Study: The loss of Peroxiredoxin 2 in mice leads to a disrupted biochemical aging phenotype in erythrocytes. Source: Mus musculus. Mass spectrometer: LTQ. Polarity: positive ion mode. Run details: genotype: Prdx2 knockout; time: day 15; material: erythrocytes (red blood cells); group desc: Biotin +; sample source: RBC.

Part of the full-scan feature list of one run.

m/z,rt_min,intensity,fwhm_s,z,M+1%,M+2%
302.3,5.08,9.0e5,2,1,20,-
291.2,5.08,6.8e4,2,-,-,-
254.0,5.08,8.9e4,2,-,-,-
454.0,5.08,6.6e4,4,1,37,-
854.8,5.09,7.1e4,3,1,54,-
431.9,5.10,2.9e6,2,1,23,5
437.2,5.10,6.1e5,2,1,27,8
474.0,5.10,2.2e5,2,1,28,11
446.1,5.10,1.1e5,2,1,29,23
400.4,5.10,7.1e5,1,1,28,9
239.2,5.10,9.6e4,3,-,-,-
435.4,5.10,6.9e4,8,-,-,-
417.1,5.12,3.7e5,2,1,33,-
426.3,5.12,3.2e5,2,1,28,-
416.0,5.12,2.5e5,2,-,-,-
422.2,5.12,8.2e4,2,-,-,-
423.3,5.12,7.8e4,2,-,-,-
419.1,5.12,2.8e5,8,1,32,29
441.3,5.12,1.3e5,9,-,-,-
399.3,5.12,7.8e4,2,-,-,-
262.0,5.14,2.5e6,1,1,13,2
245.0,5.14,1.0e6,1,-,-,-
316.1,5.14,7.4e4,2,-,-,-
388.3,5.14,6.7e4,2,-,-,-
267.2,5.14,7.0e5,1,1,17,-
261.4,5.14,2.7e5,3,-,-,-
216.1,5.14,9.0e4,3,-,-,-
660.9,5.14,6.5e4,1,-,-,-
362.1,5.15,1.3e5,2,-,-,-
411.7,5.15,1.2e5,4,-,-,-
367.3,5.15,1.0e5,2,-,-,-
130.2,5.15,8.5e4,20,-,-,-
409.2,5.15,8.2e4,2,-,-,-
428.4,5.16,2.0e5,1,-,-,-
404.0,5.16,1.3e5,2,-,-,-
387.2,5.16,1.1e5,2,-,-,-
246.0,5.16,3.3e6,2,1,16,2
277.9,5.16,2.1e6,2,1,15,2
283.2,5.16,1.1e6,2,1,17,4
229.1,5.16,9.7e5,2,1,20,-
277.2,5.16,2.9e5,2,-,-,-
228.4,5.16,2.7e5,2,-,-,-
542.4,5.16,9.8e4,2,-,-,-
260.0,5.16,9.3e4,2,-,-,-
700.7,5.16,6.9e4,2,1,45,-
292.1,5.16,6.8e4,2,-,-,-
251.2,5.17,2.7e5,2,1,15,-
762.3,5.17,2.1e5,1,-,-,-
468.4,5.17,6.5e4,2,1,31,-
398.2,5.18,7.5e4,2,-,-,-
354.2,5.18,1.3e7,2,1,19,3
359.3,5.18,4.9e6,2,1,20,3
336.8,5.18,7.2e5,2,1,17,-
764.3,5.18,1.1e5,8,1,73,25
368.2,5.18,6.5e4,2,-,-,-
175.0,5.18,6.4e4,2,-,-,-
477.4,5.18,6.3e4,2,-,-,-
384.2,5.19,2.0e5,2,-,-,-
389.3,5.19,1.9e5,2,-,-,-
732.3,5.19,1.2e5,2,-,-,-
245.6,5.19,1.1e5,1,-,-,-
646.2,5.20,5.6e5,2,-,-,-
378.7,5.20,8.9e4,1,-,-,-
465.8,5.20,8.6e4,2,-,-,-
792.3,5.20,8.0e4,11,1,74,-
363.3,5.20,7.3e4,2,-,-,-
324.3,5.20,2.2e7,2,1,24,3
323.5,5.20,3.6e6,2,-,-,-
346.3,5.20,2.6e6,2,1,24,3
647.1,5.20,1.8e6,1,1,37,10
669.3,5.20,1.3e6,2,1,45,11
668.6,5.20,4.8e5,2,-,-,-
345.4,5.20,3.6e5,2,-,-,-
377.3,5.20,2.4e5,2,-,-,-
322.4,5.20,2.1e5,2,-,-,-
376.4,5.20,1.5e5,2,-,-,-
375.4,5.20,1.3e5,2,-,-,-
321.3,5.20,1.2e5,2,-,-,-
667.5,5.20,7.3e4,2,-,-,-
746.3,5.21,7.0e5,2,1,30,13
383.2,5.21,1.6e5,2,-,-,-
768.3,5.21,1.2e5,2,1,38,-
777.9,5.21,8.3e4,2,1,48,-
777.5,5.21,7.7e4,2,1,58,-
276.0,5.21,7.2e4,2,-,-,-
320.3,5.21,6.5e4,3,-,-,-
366.4,5.23,8.3e4,4,-,-,-
260.1,5.24,1.6e5,2,1,27,-
367.3,5.24,1.2e5,2,-,-,-
362.1,5.24,1.1e5,3,-,-,-
297.2,5.24,1.0e5,2,-,-,-
243.2,5.24,9.3e4,2,-,-,-
413.3,5.24,7.8e4,4,-,-,-
760.3,5.24,7.7e4,2,1,58,-
368.3,5.24,7.3e4,5,-,-,-
291.9,5.24,6.8e4,2,-,-,-
258.2,5.24,6.3e4,3,-,-,-
423.1,5.25,3.8e5,4,1,28,-
439.0,5.25,8.7e4,4,-,-,-
213.2,5.25,6.8e4,3,-,-,-
